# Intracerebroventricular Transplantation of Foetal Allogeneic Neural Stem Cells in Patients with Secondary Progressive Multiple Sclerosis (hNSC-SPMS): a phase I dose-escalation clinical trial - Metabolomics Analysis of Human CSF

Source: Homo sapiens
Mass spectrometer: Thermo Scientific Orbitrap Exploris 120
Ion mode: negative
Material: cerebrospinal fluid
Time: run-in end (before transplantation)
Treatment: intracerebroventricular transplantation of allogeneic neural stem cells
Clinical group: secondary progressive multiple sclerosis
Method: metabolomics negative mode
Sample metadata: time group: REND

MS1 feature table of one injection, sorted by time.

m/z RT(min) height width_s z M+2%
392.8245 3.81 7.3e4 1 - -
320.8806 3.81 7.1e4 1 - -
136.8917 3.82 1.2e6 4 - -
135.8948 3.82 4.4e5 3 - -
236.9160 3.82 3.6e5 2 - -
238.9120 3.82 2.9e5 2 - -
354.8518 3.82 2.5e5 2 1 77
290.9032 3.82 1.5e5 2 - -
316.8900 3.82 1.1e5 3 1 57
143.1078 3.82 1.0e5 6 - -
292.8996 3.82 9.5e4 2 - -
258.9179 3.82 7.9e4 2 - -
372.8624 3.82 7.0e4 2 - -
342.7982 3.82 6.9e4 3 - -
173.0092 3.82 6.7e4 4 - -
317.9223 3.82 6.6e4 2 - -
299.9117 3.82 6.5e4 2 - -
257.1758 3.82 5.7e5 1 - -
157.1234 3.82 4.2e5 2 1 -
88.9880 3.82 3.0e5 6 - -
352.8562 3.82 2.0e5 2 1 -
340.7960 3.82 1.8e5 3 - -
338.7953 3.82 1.4e5 2 - -
337.7965 3.82 1.1e5 2 - -
325.1844 3.82 8.2e4 2 - -
256.9224 3.82 7.1e4 2 - -
336.7958 3.82 7.0e4 3 - -
237.9160 3.82 6.9e4 2 - -
236.8782 3.82 6.4e4 6 - -
240.8708 3.82 2.8e5 7 - -
159.8939 3.82 1.3e5 4 - -
242.8727 3.82 1.1e5 3 - -
171.1391 3.83 4.0e5 2 1 -
191.0197 3.83 2.5e5 6 - -
237.8712 3.83 1.8e5 6 1 67
234.8722 3.83 1.8e5 4 - -
147.9466 3.83 1.8e5 9 - -
160.8927 3.83 1.4e5 6 - -
236.8705 3.83 1.1e5 6 - -
164.8955 3.83 8.7e4 4 - -
334.7975 3.83 8.1e4 5 - -
339.7963 3.83 7.6e4 3 - -
238.8701 3.83 2.0e5 6 - -
114.9363 3.84 5.5e5 9 - -
271.2279 3.84 1.1e5 3 - -
205.8671 3.84 6.6e4 4 - -
155.0018 3.84 6.4e5 17 - -
130.9312 3.84 3.8e5 6 - -
116.9343 3.84 2.3e5 8 - -
185.1547 3.84 1.2e5 8 - -
132.9294 3.85 1.8e5 5 - -
203.8689 3.85 7.5e4 5 - -
172.9579 3.86 2.4e5 10 - -
339.0028 3.86 9.1e4 9 - -
286.9738 3.86 6.7e4 9 - -
199.1703 3.86 2.1e5 2 1 -
65.0145 3.87 4.8e5 17 - -
118.9269 3.87 2.2e5 7 - -
192.9114 3.88 2.9e5 7 - -
329.2698 3.88 1.4e5 3 - -
273.8831 3.88 1.3e5 10 - -
379.2520 3.88 1.1e5 3 1 -
350.8604 3.88 7.1e4 10 - -
383.1895 3.89 4.3e5 3 1 -
225.1860 3.89 1.4e5 2 - -
213.1860 3.89 1.3e5 3 1 -
106.0411 3.89 7.5e4 3 - -
176.8953 3.89 8.4e4 12 - -
195.9058 3.90 7.3e5 13 1 -
272.8832 3.90 6.1e5 10 - -
196.9044 3.90 8.5e4 8 - -
133.0143 3.90 6.9e4 20 - -
99.0065 3.90 2.1e5 2 - -
227.2017 3.92 2.5e5 17 - -
595.4945 3.92 6.6e4 4 - -
118.9269 3.93 1.9e5 7 - -
167.0377 3.93 1.7e5 25 - -
78.9591 3.93 9.2e4 19 - -
96.9697 3.94 3.5e5 19 - -
389.0765 3.94 9.7e4 34 - -
192.9114 3.97 2.1e5 14 - -
161.1004 3.97 1.2e5 14 - -
93.0207 3.98 1.3e5 15 - -
217.8539 4.00 1.3e5 12 - -
244.9394 4.00 7.2e4 9 - -
191.0198 4.01 3.6e5 14 - -
294.8311 4.01 1.8e5 8 1 12
196.8949 4.01 7.8e4 11 - -
257.8464 4.01 6.8e4 12 - -
216.8538 4.02 5.0e5 11 - -
256.8463 4.04 2.2e5 16 - -
181.0095 4.17 1.9e5 9 - -
142.0203 4.17 1.4e5 9 - -
270.9424 4.17 1.2e5 11 - -
352.9455 4.17 9.1e4 7 - -
392.9380 4.17 8.0e4 4 - -
204.9706 4.17 2.5e5 12 - -
246.9812 4.17 2.2e5 8 - -
116.9725 4.17 2.2e5 13 - -
310.9350 4.17 9.4e4 7 - -
